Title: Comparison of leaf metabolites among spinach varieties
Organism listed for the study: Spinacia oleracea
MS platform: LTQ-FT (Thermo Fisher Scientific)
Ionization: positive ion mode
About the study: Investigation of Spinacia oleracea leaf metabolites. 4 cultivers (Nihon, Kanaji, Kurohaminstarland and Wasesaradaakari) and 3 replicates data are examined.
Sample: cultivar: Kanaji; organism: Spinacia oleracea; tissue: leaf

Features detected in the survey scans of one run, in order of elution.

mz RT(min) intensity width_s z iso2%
612.208 25.40 1.2e4 115 - -
693.276 25.43 1.6e4 14 - -
659.270 25.43 1.3e4 12 - -
809.396 25.48 1.7e4 16 - -
394.323 25.48 1.2e4 16 - -
266.232 25.51 4.1e4 33 - -
1119.725 25.51 1.8e4 172 - -
523.108 25.51 1.4e4 33 - -
455.352 25.54 5.8e3 14 - -
553.260 25.57 9.7e3 14 - -
236.184 25.60 2.8e4 9 - -
198.185 25.60 1.0e4 30 - -
469.353 25.64 1.8e4 57 - -
380.023 25.64 5.4e3 9 - -
376.034 25.69 3.3e4 22 - -
376.045 25.69 7.9e3 27 - -
142.098 25.76 2.2e4 13 - -
376.042 25.79 2.1e4 45 - -
810.399 25.79 2.1e4 32 - -
224.185 25.79 1.8e4 17 - -
553.595 25.79 8.8e3 17 - -
1103.699 25.86 7.5e3 28 - -
304.641 25.86 7.3e3 40 - -
377.041 25.91 3.9e4 47 - -
236.184 25.91 3.6e4 52 - -
142.097 25.91 3.0e4 15 - -
503.336 25.91 1.7e4 14 - -
239.212 25.91 6.2e3 32 - -
1120.724 25.98 1.2e4 23 - -
818.412 25.98 6.7e3 18 - -
266.232 26.01 3.7e4 12 - -
679.368 26.01 2.7e4 14 - -
249.206 26.01 1.8e4 81 - -
224.185 26.01 1.5e4 40 - -
361.091 26.01 5.6e3 14 - -
142.097 26.05 2.9e4 30 - -
810.900 26.05 1.5e4 16 - -
551.351 26.05 8.2e3 14 - -
347.076 26.05 6.6e3 27 - -
382.029 26.09 1.0e4 97 - -
609.144 26.15 4.2e4 10 - -
731.298 26.15 1.8e4 54 - -
1128.258 26.18 1.0e4 16 - -
394.311 26.18 9.9e3 29 - -
811.438 26.18 6.3e3 14 - -
380.024 26.22 5.9e3 16 - -
811.918 26.25 2.1e4 112 - -
1028.927 26.25 2.0e4 34 2 -
541.281 26.25 1.6e4 72 - -
188.019 26.25 7.8e3 54 - -
266.232 26.29 4.2e4 19 - -
731.464 26.29 2.5e4 54 - -
1263.564 26.29 2.1e4 12 - -
627.113 26.29 1.9e4 38 - -
626.970 26.29 1.7e4 16 - -
547.452 26.29 1.4e4 19 - -
610.211 26.29 1.4e4 31 - -
470.357 26.29 9.2e3 29 - -
523.108 26.29 6.6e3 19 - -
394.316 26.38 1.3e4 14 - -
377.041 26.41 4.3e4 12 - -
673.281 26.41 4.0e4 7 - -
1119.521 26.41 3.8e4 12 1 -
812.415 26.41 3.0e4 17 - -
664.791 26.41 2.8e4 14 - -
1103.526 26.41 2.8e4 9 - -
661.358 26.41 1.2e4 31 - -
189.018 26.41 6.3e3 38 - -
679.344 26.45 8.4e3 17 - -
1106.537 26.49 3.1e4 7 - -
207.159 26.49 1.7e4 15 - -
649.393 26.53 1.2e4 24 - -
825.426 26.56 4.4e4 17 - -
807.344 26.56 3.7e4 10 - -
987.479 26.56 3.0e4 10 1 -
607.260 26.56 2.5e4 12 - -
731.799 26.56 1.9e4 19 - -
731.130 26.56 1.2e4 20 - -
627.271 26.56 1.1e4 12 - -
810.934 26.56 8.8e3 17 - -
236.184 26.62 3.1e4 17 - -
609.264 26.62 1.3e4 48 - -
811.420 26.66 4.0e4 21 - -
665.389 26.66 3.7e4 12 - -
377.041 26.66 3.5e4 20 - -
609.299 26.66 5.6e3 18 - -
266.232 26.69 4.0e4 42 - -
142.097 26.69 3.2e4 32 - -
376.033 26.69 3.0e4 20 - -
627.255 26.69 2.4e4 7 - -
1029.095 26.69 2.1e4 55 3 -
627.114 26.69 8.9e3 10 - -
1029.262 26.73 2.4e4 40 - -
825.373 26.77 2.2e4 12 - -
731.632 26.77 2.1e4 55 - -
249.206 26.77 1.6e4 20 - -
610.212 26.77 8.8e3 23 - -
825.352 26.82 3.1e4 14 1 -
533.712 26.82 2.3e4 14 2 -
1029.598 26.86 1.9e4 24 - -
